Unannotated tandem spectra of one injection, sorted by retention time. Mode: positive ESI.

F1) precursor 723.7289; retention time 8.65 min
{"peaks": [[225.2188, 4], [287.1857, 3], [289.1254, 4], [369.3353, 5], [431.5261, 3], [493.4696, 5], [511.4717, 8], [513.5944, 5], [521.5261, 4], [531.4590, 4], [539.4730, 3], [545.4936, 3], [549.4880, 7], [563.5054, 11], [569.7372, 3], [581.6934, 10], [583.0201, 3], [631.3843, 5], [647.4980, 3], [669.7488, 4], [670.6438, 3], [678.6882, 3], [687.7228, 41], [688.6617, 7], [703.6652, 3], [705.0912, 11], [705.6949, 100], [706.6949, 24]]}

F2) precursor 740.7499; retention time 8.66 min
{"peaks": [[209.2058, 4], [301.3173, 3], [369.3795, 5], [421.4067, 4], [447.4153, 4], [477.5697, 4], [495.3223, 5], [511.5607, 9], [513.4412, 5], [517.5071, 8], [529.6103, 9], [543.7231, 4], [545.4282, 8], [549.6921, 5], [563.4705, 12], [567.4852, 3], [581.5477, 18], [648.4859, 4], [649.6902, 6], [669.6579, 5], [681.6330, 5], [682.4688, 9], [683.5682, 6], [687.6956, 29], [705.5078, 50], [721.5923, 14], [722.5823, 7], [723.6907, 100]]}

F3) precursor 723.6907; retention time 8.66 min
{"peaks": [[214.8621, 2], [257.2186, 2], [373.3068, 2], [407.2297, 3], [443.5156, 3], [491.7402, 2], [493.5038, 2], [495.4822, 3], [507.4434, 2], [511.3752, 5], [521.6276, 3], [529.5276, 3], [545.6778, 4], [563.5558, 10], [567.6946, 2], [581.5579, 6], [617.6410, 2], [631.7545, 2], [647.5409, 2], [665.7579, 2], [669.7540, 2], [677.5784, 2], [687.7311, 28], [703.5593, 12], [704.6010, 9], [705.6188, 100], [706.7357, 2], [721.6652, 2]]}

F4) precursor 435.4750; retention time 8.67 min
{"peaks": [[89.1186, 12], [125.1048, 3], [133.0861, 59], [134.0953, 3], [139.1495, 1], [151.1869, 5], [177.1557, 20], [178.1554, 1], [195.1402, 4], [221.1975, 10], [239.1273, 100], [240.2261, 10], [285.2759, 26], [286.3582, 4], [329.2905, 26], [330.3865, 5], [347.3539, 6], [348.4158, 2], [391.3498, 11], [392.4716, 2], [415.4529, 3], [416.3612, 1], [417.2832, 5], [419.3046, 2]]}

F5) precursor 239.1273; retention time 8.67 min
{"peaks": [[133.0704, 100], [134.1037, 3], [177.0999, 30], [195.1244, 7]]}

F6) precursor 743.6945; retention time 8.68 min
{"peaks": [[207.2056, 5], [369.3465, 4], [451.4964, 6], [493.3953, 6], [511.4962, 8], [517.5551, 6], [518.5281, 4], [529.4027, 10], [530.4803, 5], [545.5022, 6], [563.5788, 10], [564.5463, 6], [581.4526, 20], [582.4048, 9], [649.6537, 6], [665.6311, 4], [669.6584, 5], [683.4799, 10], [684.6874, 6], [687.6656, 21], [688.6082, 17], [705.6058, 41], [706.6519, 27], [707.7701, 6], [723.6610, 100], [724.6307, 53], [725.5761, 12], [741.6078, 5]]}

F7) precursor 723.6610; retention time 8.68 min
{"peaks": [[207.1406, 4], [221.1455, 3], [287.2849, 4], [370.2638, 3], [373.4208, 4], [421.3252, 3], [423.3091, 4], [447.4310, 3], [469.4981, 3], [486.4205, 2], [493.4715, 5], [511.6515, 7], [512.4838, 4], [513.4853, 3], [539.7491, 3], [545.5244, 6], [549.4727, 4], [563.6418, 18], [564.4229, 3], [567.7272, 5], [581.6185, 8], [613.6816, 3], [631.6082, 4], [687.6526, 43], [688.6292, 21], [705.6618, 100], [706.7691, 46], [707.9219, 6]]}

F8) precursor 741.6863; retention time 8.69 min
{"peaks": [[211.1174, 4], [225.1624, 15], [369.3771, 5], [451.5289, 5], [493.5093, 7], [495.5086, 5], [511.5380, 8], [513.3941, 5], [517.5739, 8], [529.5596, 12], [545.4734, 8], [549.4465, 4], [563.4606, 14], [581.5494, 24], [582.5524, 4], [647.5810, 4], [649.4943, 6], [665.5845, 5], [669.6890, 9], [682.6257, 9], [683.5978, 11], [687.6573, 27], [688.5553, 6], [705.6509, 52], [706.6656, 12], [723.5681, 100], [724.6382, 27], [739.5441, 10]]}

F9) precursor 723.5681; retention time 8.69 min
{"peaks": [[223.1923, 2], [369.3339, 2], [421.4123, 2], [439.4675, 3], [443.1168, 2], [479.6848, 2], [493.7067, 4], [495.5718, 4], [511.5002, 9], [531.6050, 2], [538.3527, 2], [545.3116, 4], [549.5810, 3], [563.5688, 11], [567.4877, 3], [581.7311, 10], [599.7060, 2], [613.4725, 2], [647.5134, 3], [649.6358, 2], [669.8443, 10], [670.7375, 2], [687.6739, 43], [688.7004, 7], [703.9134, 7], [704.6878, 8], [705.6791, 100], [706.7856, 22]]}

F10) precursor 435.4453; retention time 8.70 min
{"peaks": [[89.0998, 12], [97.1337, 4], [98.9706, 1], [133.0822, 59], [134.1507, 3], [177.2065, 19], [178.0744, 1], [221.1997, 8], [239.2108, 100], [285.2681, 27], [329.1189, 25], [330.3167, 5], [347.4178, 6], [391.4442, 9], [415.3238, 2], [416.3952, 2], [417.4198, 3], [419.5016, 1]]}

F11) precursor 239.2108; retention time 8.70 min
{"peaks": [[89.0894, 29], [133.1631, 100], [151.1770, 10], [152.0984, 2], [177.1780, 23], [178.2168, 3], [195.1658, 9], [221.2446, 8]]}

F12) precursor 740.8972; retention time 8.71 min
{"peaks": [[225.2324, 14], [369.4310, 5], [451.4111, 4], [477.5398, 3], [493.4001, 5], [495.4867, 4], [511.4717, 7], [513.5623, 5], [517.5512, 6], [529.4847, 7], [545.4872, 6], [563.6458, 11], [581.5557, 16], [624.5903, 3], [635.7062, 4], [648.6266, 3], [649.7473, 4], [664.6776, 4], [665.7064, 3], [669.6983, 7], [681.6684, 5], [682.5526, 9], [683.5820, 7], [687.6882, 28], [705.5778, 47], [721.6201, 9], [723.5773, 100], [724.7552, 7]]}

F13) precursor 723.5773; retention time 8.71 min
{"peaks": [[215.2330, 4], [443.4274, 2], [471.5631, 4], [477.4215, 3], [495.5024, 5], [511.5779, 10], [513.5574, 6], [527.5602, 4], [529.5632, 4], [535.5206, 2], [539.6460, 2], [541.4469, 3], [545.5546, 6], [547.5064, 3], [549.5572, 6], [563.5674, 9], [567.5287, 3], [581.6833, 8], [647.6548, 3], [663.4446, 3], [669.5905, 5], [677.5749, 5], [685.6768, 3], [687.7292, 42], [703.4819, 11], [704.5992, 10], [705.6355, 100], [706.6055, 6]]}

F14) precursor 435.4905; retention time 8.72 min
{"peaks": [[89.0644, 12], [127.0460, 3], [133.0981, 61], [134.0984, 3], [141.0319, 1], [177.1093, 19], [178.2239, 2], [197.1996, 1], [221.1602, 8], [222.2581, 1], [239.2075, 100], [240.2037, 11], [285.2560, 27], [286.3449, 4], [329.2388, 24], [330.3159, 3], [347.3451, 5], [348.2460, 1], [391.3915, 8], [392.4695, 2]]}

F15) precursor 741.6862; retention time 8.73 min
{"peaks": [[207.2241, 4], [225.2712, 15], [369.4018, 4], [451.4271, 5], [493.5190, 6], [495.5575, 4], [511.5843, 7], [517.4813, 6], [529.4490, 8], [545.6209, 6], [549.4603, 4], [563.5196, 14], [581.4965, 22], [635.5861, 4], [647.6674, 5], [649.6213, 7], [665.6929, 5], [669.6926, 6], [681.9534, 5], [682.6473, 7], [683.7161, 9], [687.5920, 26], [688.6270, 5], [705.6332, 49], [706.8059, 12], [723.5629, 100], [724.5582, 21], [739.5245, 9]]}

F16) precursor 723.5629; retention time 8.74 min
{"peaks": [[225.2581, 3], [339.3998, 2], [369.3870, 3], [373.3434, 2], [419.4862, 3], [491.4389, 4], [493.5877, 6], [495.4207, 3], [511.5047, 10], [513.6136, 2], [523.6381, 4], [529.6926, 2], [541.7269, 2], [545.4918, 6], [549.5820, 3], [563.6052, 17], [567.5453, 6], [581.4714, 11], [583.5214, 2], [647.6785, 2], [649.8046, 6], [669.7095, 5], [687.6147, 47], [688.6911, 5], [703.8317, 2], [704.5919, 5], [705.6579, 100], [706.7366, 18]]}

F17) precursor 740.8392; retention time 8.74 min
{"peaks": [[301.3452, 4], [369.3940, 5], [421.5121, 3], [477.4947, 4], [493.4566, 6], [511.4086, 7], [517.5897, 7], [529.5612, 8], [531.5148, 3], [545.5328, 6], [563.5655, 11], [581.6415, 17], [624.6889, 3], [635.5812, 4], [647.6159, 4], [648.5441, 4], [649.7249, 5], [664.6038, 4], [669.7715, 7], [681.6808, 3], [682.5692, 9], [683.7040, 9], [687.5731, 29], [703.5286, 3], [705.6728, 54], [721.5419, 12], [722.6580, 7], [723.6512, 100]]}

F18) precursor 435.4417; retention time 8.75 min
{"peaks": [[89.1063, 12], [97.1217, 4], [99.1303, 2], [113.1507, 2], [133.0907, 59], [134.0682, 3], [151.1701, 5], [177.1572, 23], [178.0743, 1], [195.2259, 3], [197.0957, 2], [221.2333, 10], [222.1927, 1], [239.1961, 100], [240.2838, 10], [285.2337, 25], [286.2693, 4], [329.1855, 22], [330.1950, 4], [346.9574, 2], [391.4505, 12], [415.3756, 2], [416.4139, 2], [417.4526, 4], [419.4608, 2]]}

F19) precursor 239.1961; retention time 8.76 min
{"peaks": [[89.1243, 28], [133.1663, 100], [195.2186, 5], [221.1886, 6]]}

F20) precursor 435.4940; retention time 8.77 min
{"peaks": [[89.0651, 12], [97.0707, 4], [111.1459, 4], [117.1398, 2], [127.1342, 1], [133.0681, 60], [134.1028, 4], [139.1659, 2], [177.0918, 22], [197.2458, 2], [221.2075, 9], [239.1895, 100], [240.2038, 9], [285.2600, 26], [286.3259, 5], [329.1909, 27], [347.4235, 5], [391.4525, 9], [392.4178, 3]]}

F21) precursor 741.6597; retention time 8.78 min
{"peaks": [[225.2759, 13], [451.4348, 7], [493.4568, 6], [495.4553, 5], [511.5740, 10], [513.4982, 5], [517.4720, 8], [529.5150, 9], [545.5106, 7], [549.4432, 5], [563.6035, 12], [581.4946, 20], [582.5986, 5], [635.6255, 4], [647.6513, 5], [649.6293, 7], [665.6881, 4], [669.7026, 7], [682.5660, 8], [683.6631, 10], [687.5933, 30], [688.6757, 7], [705.6269, 51], [706.7723, 11], [721.8605, 6], [723.5485, 100], [724.6888, 30], [739.4902, 7]]}

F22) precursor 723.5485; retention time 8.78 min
{"peaks": [[187.2386, 3], [225.1928, 3], [247.1391, 3], [289.2575, 3], [325.1504, 2], [355.3696, 2], [471.5181, 2], [491.4400, 2], [495.5235, 4], [511.4973, 8], [513.5298, 3], [521.5901, 3], [539.5864, 2], [545.4928, 6], [547.6106, 4], [549.5727, 5], [563.5176, 14], [567.6201, 6], [581.5338, 14], [631.7453, 5], [649.7020, 4], [669.5221, 5], [685.6109, 2], [687.6968, 40], [688.7197, 10], [703.6465, 7], [705.5129, 100], [706.6381, 24]]}

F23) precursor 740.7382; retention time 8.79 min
{"peaks": [[209.1851, 4], [225.2634, 11], [249.3123, 3], [291.3426, 3], [451.5303, 6], [493.5880, 5], [495.4985, 4], [511.5648, 7], [513.4741, 5], [517.6144, 7], [529.6119, 8], [545.5920, 5], [563.4700, 10], [581.5562, 20], [624.6149, 3], [635.6617, 3], [649.6662, 4], [664.5656, 5], [665.6775, 5], [669.6699, 6], [681.8381, 5], [682.6570, 9], [683.6791, 6], [687.8137, 26], [705.6069, 46], [721.4891, 11], [722.6688, 8], [723.6398, 100]]}

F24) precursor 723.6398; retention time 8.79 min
{"peaks": [[225.2772, 3], [253.3032, 2], [407.3974, 2], [411.4543, 2], [429.3137, 2], [443.3726, 2], [493.5283, 3], [495.4400, 2], [511.5613, 4], [521.5900, 3], [530.5513, 2], [538.9715, 2], [545.7147, 2], [563.6028, 11], [567.7094, 2], [581.6159, 8], [617.3688, 2], [631.8184, 2], [665.7815, 2], [669.7244, 4], [677.6101, 2], [686.9796, 2], [687.7802, 26], [688.8018, 2], [703.6215, 15], [705.5423, 100], [706.3719, 2], [721.6682, 4]]}

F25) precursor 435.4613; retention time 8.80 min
{"peaks": [[89.0886, 14], [133.1324, 64], [151.1116, 4], [177.1757, 20], [178.2276, 2], [197.1950, 1], [221.2397, 8], [239.1746, 100], [240.1878, 11], [241.2910, 5], [285.3089, 27], [329.3117, 22], [347.2840, 6], [348.4228, 2], [391.3280, 10], [392.3956, 3], [399.2476, 1], [415.4026, 3], [416.3635, 2], [417.4096, 4], [419.3689, 3]]}

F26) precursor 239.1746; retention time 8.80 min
{"peaks": [[133.1389, 100], [134.1683, 9], [195.1915, 4]]}

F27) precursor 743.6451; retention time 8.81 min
{"peaks": [[207.1942, 5], [225.1425, 16], [369.3407, 6], [451.4083, 6], [493.5521, 7], [511.5488, 9], [513.5063, 5], [517.6151, 9], [529.5606, 7], [545.5771, 7], [563.4915, 13], [564.4434, 7], [567.5925, 5], [581.5443, 20], [582.5233, 9], [649.6014, 5], [665.5654, 5], [669.7925, 6], [683.5311, 10], [687.5370, 26], [688.6138, 14], [705.7075, 47], [706.6614, 26], [707.6299, 7], [723.5911, 100], [724.5883, 60], [725.7184, 12], [741.6791, 5]]}

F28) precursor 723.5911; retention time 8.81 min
{"peaks": [[223.2642, 3], [225.2447, 3], [273.2609, 4], [275.1846, 3], [327.3773, 3], [491.4596, 3], [495.6701, 3], [511.4620, 13], [512.3945, 3], [521.6096, 4], [539.5479, 4], [541.3287, 2], [546.6545, 3], [563.5982, 14], [564.4872, 7], [567.4803, 4], [569.3837, 3], [581.6824, 6], [582.8039, 3], [631.6679, 7], [647.5978, 2], [650.5701, 4], [665.5720, 3], [669.5556, 4], [687.6393, 29], [688.5206, 15], [705.5779, 100], [706.5558, 52]]}

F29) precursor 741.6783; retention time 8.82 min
{"peaks": [[225.2677, 15], [369.3948, 5], [421.4467, 4], [447.4047, 5], [451.4749, 6], [493.5998, 7], [511.4846, 11], [517.5479, 11], [529.5606, 10], [545.4479, 10], [563.4697, 18], [581.6152, 23], [582.5876, 4], [635.6282, 5], [647.6180, 5], [649.5467, 7], [665.6452, 8], [669.6125, 7], [682.6423, 10], [683.5687, 11], [687.7227, 32], [688.7910, 7], [705.5927, 58], [706.5626, 8], [722.5452, 7], [723.6890, 100], [724.7126, 22], [739.5864, 7]]}

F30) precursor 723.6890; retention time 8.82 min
{"peaks": [[225.1869, 2], [235.2781, 2], [341.2013, 3], [353.4002, 2], [369.2825, 2], [395.4500, 2], [485.5432, 2], [493.5107, 4], [509.3793, 5], [511.4037, 7], [519.6574, 2], [523.6251, 3], [537.7106, 2], [545.3795, 4], [549.5016, 5], [563.5006, 8], [567.5514, 3], [581.6115, 13], [582.6404, 2], [631.6835, 2], [649.6945, 2], [665.6464, 3], [669.7166, 5], [687.6181, 29], [688.6235, 5], [703.7665, 3], [705.5799, 100], [706.7258, 18]]}

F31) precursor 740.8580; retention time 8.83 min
{"peaks": [[225.2404, 14], [291.3407, 4], [343.3026, 5], [369.4120, 5], [451.3459, 7], [493.3792, 7], [495.5837, 4], [511.6249, 9], [513.5460, 5], [517.6033, 9], [529.5617, 9], [545.5860, 9], [563.6469, 13], [581.5283, 23], [635.7110, 5], [648.5933, 6], [649.6546, 5], [664.7300, 6], [669.6365, 7], [681.7430, 5], [682.5115, 9], [683.6113, 6], [687.6293, 34], [705.6310, 62], [721.6512, 11], [723.0332, 16], [723.6924, 100], [724.6647, 6]]}

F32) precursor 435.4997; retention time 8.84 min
{"peaks": [[113.0185, 2], [127.1681, 1], [133.1209, 61], [134.1442, 6], [151.1564, 5], [177.2058, 21], [178.2306, 1], [195.2100, 3], [221.1521, 9], [239.2089, 100], [240.1860, 9], [241.2310, 6], [242.2869, 1], [285.2223, 27], [286.3124, 4], [329.1828, 26], [330.3670, 5], [347.4281, 5], [348.4029, 1], [391.3943, 10], [392.4414, 2], [415.3156, 4], [416.3370, 2], [417.4260, 4], [419.4875, 3], [433.4519, 1]]}

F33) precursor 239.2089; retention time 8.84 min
{"peaks": [[107.1010, 4], [123.1355, 1], [132.1423, 3], [134.1027, 35], [152.1835, 2], [177.1948, 100], [178.1693, 15], [179.0456, 11], [196.1718, 10], [221.0092, 3]]}

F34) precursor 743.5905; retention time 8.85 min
{"peaks": [[225.1926, 17], [369.4291, 5], [451.5020, 7], [493.5600, 6], [495.4891, 5], [511.4599, 10], [513.4989, 5], [517.6754, 6], [529.5445, 10], [545.5759, 6], [563.5090, 13], [564.5617, 6], [581.5072, 21], [582.5564, 10], [649.6370, 6], [665.5281, 4], [669.7590, 7], [670.7742, 5], [683.6701, 10], [684.6873, 6], [687.5624, 28], [688.6018, 14], [705.6857, 50], [706.6613, 27], [707.8413, 6], [723.6061, 100], [724.6160, 55], [725.6656, 14]]}

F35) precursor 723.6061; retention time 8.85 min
{"peaks": [[225.2538, 2], [259.1384, 2], [395.4423, 4], [477.4027, 5], [493.5490, 6], [494.4867, 2], [511.5064, 9], [512.4533, 3], [513.5156, 3], [514.4612, 3], [515.3593, 3], [521.4612, 5], [531.7037, 8], [545.5381, 3], [547.4454, 3], [563.5223, 15], [564.6076, 4], [567.6465, 8], [581.4744, 10], [582.3456, 2], [613.7818, 3], [631.7641, 3], [669.5388, 8], [687.6752, 36], [688.6144, 18], [705.6179, 100], [706.6582, 60], [707.7546, 4]]}

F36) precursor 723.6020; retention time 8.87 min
{"peaks": [[209.1444, 2], [221.1995, 2], [225.2014, 2], [249.3123, 2], [291.2654, 2], [355.3154, 2], [359.4185, 2], [363.2264, 2], [373.3272, 3], [409.4380, 2], [425.4810, 3], [429.3820, 2], [511.3286, 10], [513.3955, 2], [525.4462, 3], [529.5741, 2], [545.6310, 4], [549.4310, 3], [563.5075, 12], [567.7887, 3], [573.4664, 2], [581.6329, 9], [669.7562, 5], [687.6110, 34], [688.7469, 3], [703.7562, 7], [705.6166, 100], [706.6935, 14]]}

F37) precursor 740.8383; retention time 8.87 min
{"peaks": [[209.1977, 4], [225.1664, 12], [249.2954, 4], [369.3537, 4], [451.4794, 4], [493.5333, 6], [495.4734, 4], [517.5370, 7], [529.5479, 8], [545.5440, 6], [549.5356, 4], [563.6844, 12], [567.4875, 4], [581.4838, 17], [606.5503, 4], [635.6362, 4], [648.5461, 5], [649.7121, 4], [664.6491, 5], [665.7051, 4], [669.5530, 7], [681.7319, 5], [682.6459, 10], [683.5607, 6], [687.6051, 29], [705.6294, 48], [721.5544, 9], [723.5249, 100]]}

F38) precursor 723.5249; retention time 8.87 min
{"peaks": [[225.1546, 4], [423.4945, 2], [429.2995, 4], [489.5881, 3], [493.4289, 6], [511.5697, 8], [513.6060, 7], [523.4830, 4], [529.3683, 4], [531.6160, 2], [537.5536, 3], [539.5363, 5], [541.7289, 4], [545.6049, 3], [547.8558, 3], [549.5739, 3], [562.9977, 3], [563.6024, 10], [581.5968, 10], [664.5152, 5], [669.6267, 3], [685.5033, 3], [687.1510, 5], [687.7701, 31], [703.6149, 13], [704.8053, 5], [705.6983, 100], [721.5512, 2]]}

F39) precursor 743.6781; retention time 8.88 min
{"peaks": [[225.2336, 15], [451.6525, 5], [493.5613, 5], [511.5458, 8], [512.5829, 4], [513.5109, 5], [517.5428, 6], [529.5996, 10], [530.5869, 5], [545.5761, 7], [546.6125, 5], [563.5367, 12], [564.5064, 8], [581.6041, 23], [582.5722, 11], [648.7988, 5], [649.6671, 6], [669.6216, 7], [683.5779, 9], [687.6647, 26], [688.6602, 17], [705.6601, 49], [706.6166, 30], [707.6299, 8], [723.6084, 100], [724.6887, 60], [725.7302, 17], [741.6885, 6]]}

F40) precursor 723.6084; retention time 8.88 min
{"peaks": [[207.2113, 2], [225.2874, 3], [249.2691, 3], [291.3040, 3], [447.4281, 3], [493.3531, 3], [499.4698, 3], [511.6605, 9], [513.5446, 4], [525.1061, 3], [535.6423, 2], [545.6232, 7], [549.4167, 4], [550.2665, 2], [556.3168, 2], [563.4917, 12], [564.4891, 3], [567.5362, 4], [581.6887, 12], [582.6701, 3], [631.6837, 3], [647.5589, 3], [669.8307, 2], [687.6118, 31], [688.6297, 24], [705.6627, 100], [706.6788, 47], [707.7355, 3]]}

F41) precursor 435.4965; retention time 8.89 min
{"peaks": [[127.1687, 2], [133.1211, 64], [134.0706, 4], [139.1630, 1], [178.1618, 2], [197.1662, 1], [221.2334, 9], [239.2161, 100], [240.2232, 11], [241.2646, 5], [285.2693, 23], [286.3388, 4], [329.2525, 26], [330.3936, 6], [347.4177, 6], [391.3977, 11], [392.3692, 2], [399.2780, 2], [415.3449, 5], [417.4930, 6], [418.3164, 2], [419.4673, 3], [433.4467, 1]]}

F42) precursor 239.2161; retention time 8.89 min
{"peaks": [[133.1065, 100], [137.0355, 1], [151.0760, 8], [177.2226, 26], [195.1606, 5]]}

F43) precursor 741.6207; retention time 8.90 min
{"peaks": [[225.2759, 13], [369.2867, 5], [421.4404, 6], [493.4283, 6], [495.5329, 6], [511.4894, 8], [517.6096, 9], [529.4257, 11], [545.6086, 9], [563.5262, 12], [581.5787, 18], [582.5606, 5], [624.5658, 6], [647.7076, 5], [648.6315, 7], [649.7058, 5], [664.7804, 5], [665.6334, 5], [669.6646, 7], [682.5590, 9], [683.5861, 11], [687.5744, 31], [688.6761, 5], [705.7042, 58], [706.7689, 8], [723.6166, 100], [724.7251, 26], [739.5686, 6]]}

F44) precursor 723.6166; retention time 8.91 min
{"peaks": [[209.1715, 2], [225.1701, 3], [411.6722, 3], [421.5102, 3], [477.4115, 2], [493.4844, 8], [495.4484, 5], [511.5801, 9], [513.5740, 5], [521.4985, 3], [541.5650, 3], [545.6104, 2], [549.5187, 7], [563.5872, 10], [565.1247, 2], [567.6592, 2], [581.5665, 9], [582.7145, 2], [591.4711, 2], [647.7828, 3], [664.6518, 3], [665.8297, 5], [669.6951, 8], [687.5596, 32], [688.6391, 9], [703.7869, 2], [705.6870, 100], [706.6502, 22]]}

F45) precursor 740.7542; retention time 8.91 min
{"peaks": [[225.2829, 13], [369.3366, 6], [421.4987, 5], [447.3706, 4], [451.5148, 6], [493.4581, 7], [495.4805, 5], [511.5847, 7], [513.5295, 5], [517.5440, 10], [529.4847, 11], [545.6459, 8], [549.4687, 5], [563.5074, 14], [581.5410, 18], [624.5026, 5], [648.6018, 4], [649.5858, 5], [664.5397, 6], [669.7458, 7], [681.7129, 4], [682.6159, 11], [683.5714, 8], [687.6233, 27], [705.6121, 55], [721.4755, 11], [722.5874, 6], [723.6191, 100]]}

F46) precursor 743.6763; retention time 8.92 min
{"peaks": [[225.2017, 17], [451.5452, 7], [493.5224, 6], [495.4518, 5], [511.3898, 9], [512.4915, 5], [513.5338, 5], [517.4559, 9], [529.5399, 12], [545.6008, 6], [563.5615, 13], [564.5297, 7], [581.5634, 25], [582.5318, 12], [649.5732, 6], [665.6407, 6], [669.6293, 5], [670.6457, 5], [683.4484, 10], [684.6049, 6], [687.6748, 28], [688.6924, 18], [705.6031, 49], [706.6322, 29], [707.6268, 7], [723.6890, 100], [724.6260, 62], [725.5999, 15]]}

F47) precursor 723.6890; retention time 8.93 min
{"peaks": [[207.2000, 2], [209.2671, 3], [253.0714, 2], [345.3568, 2], [421.3735, 2], [493.4933, 4], [495.7143, 2], [511.5230, 12], [512.5606, 5], [513.6046, 3], [523.0775, 4], [539.5583, 3], [545.5640, 5], [546.7164, 2], [549.6868, 6], [563.5804, 11], [564.6307, 6], [581.5676, 8], [631.7352, 3], [638.7057, 2], [669.5875, 3], [670.6000, 2], [687.6936, 36], [688.7274, 8], [689.7190, 2], [705.6906, 100], [706.7278, 37], [707.8179, 5]]}

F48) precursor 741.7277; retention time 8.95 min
{"peaks": [[225.1819, 14], [369.4131, 4], [421.4681, 5], [451.4262, 4], [493.4856, 7], [495.5493, 4], [511.5886, 8], [517.5234, 7], [529.4543, 9], [545.5534, 9], [549.5822, 4], [563.5181, 12], [581.5368, 19], [635.6560, 4], [647.6169, 5], [649.6271, 7], [665.5502, 5], [669.7237, 7], [682.5729, 7], [683.5984, 10], [687.6262, 27], [688.6730, 5], [705.5980, 52], [706.7543, 9], [721.6165, 4], [723.5400, 100], [724.6531, 22], [739.5918, 5]]}

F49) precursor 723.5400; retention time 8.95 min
{"peaks": [[289.2473, 2], [323.2290, 4], [373.3129, 3], [397.2993, 3], [411.4119, 2], [441.4220, 3], [477.6555, 4], [493.4740, 5], [495.4147, 3], [496.7790, 4], [511.5274, 8], [523.5948, 2], [539.6533, 3], [545.6620, 3], [549.5458, 2], [563.4778, 8], [567.6973, 4], [581.5453, 11], [631.4880, 2], [663.4676, 3], [665.5391, 2], [669.7114, 6], [687.6896, 36], [688.8242, 5], [691.1089, 2], [703.8843, 4], [705.5473, 100], [706.7003, 19]]}

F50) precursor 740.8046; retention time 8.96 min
{"peaks": [[207.1923, 4], [225.2836, 12], [369.4479, 5], [451.4773, 6], [477.5117, 4], [489.3704, 4], [493.5069, 5], [511.5121, 10], [513.5103, 4], [517.5961, 7], [529.5723, 7], [545.4501, 8], [549.5768, 4], [563.6009, 11], [581.4791, 19], [635.6293, 5], [648.4611, 5], [649.6199, 7], [664.6058, 4], [669.6579, 8], [681.5923, 4], [682.5656, 11], [683.4921, 7], [687.6823, 26], [705.6572, 51], [721.7065, 11], [723.5693, 100], [724.5820, 4]]}

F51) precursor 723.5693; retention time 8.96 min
{"peaks": [[185.1902, 2], [209.2511, 2], [225.2531, 3], [301.3350, 3], [343.3334, 3], [373.3519, 2], [375.6916, 2], [387.4301, 2], [393.4391, 3], [433.7035, 3], [479.5540, 2], [493.4754, 4], [511.5714, 8], [539.7163, 3], [549.6452, 5], [563.5344, 16], [567.5582, 3], [581.4379, 5], [617.4137, 3], [618.7191, 3], [649.6758, 2], [665.6820, 4], [669.7167, 4], [687.6788, 38], [703.6233, 9], [705.7097, 100], [706.6688, 2], [721.8336, 2]]}

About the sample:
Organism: Natrarchaeobius haloalkaliphilus
Mass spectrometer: LTQ XL
Study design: Intact polar lipids of halo(alkali)philic archaea from hypersaline lakes were profiled, one run per strain. The design is a survey of lipid composition across species, with no experimental treatment.
Material: archaeal biomass lipid extract
Setting: hypersaline lake isolate
Project: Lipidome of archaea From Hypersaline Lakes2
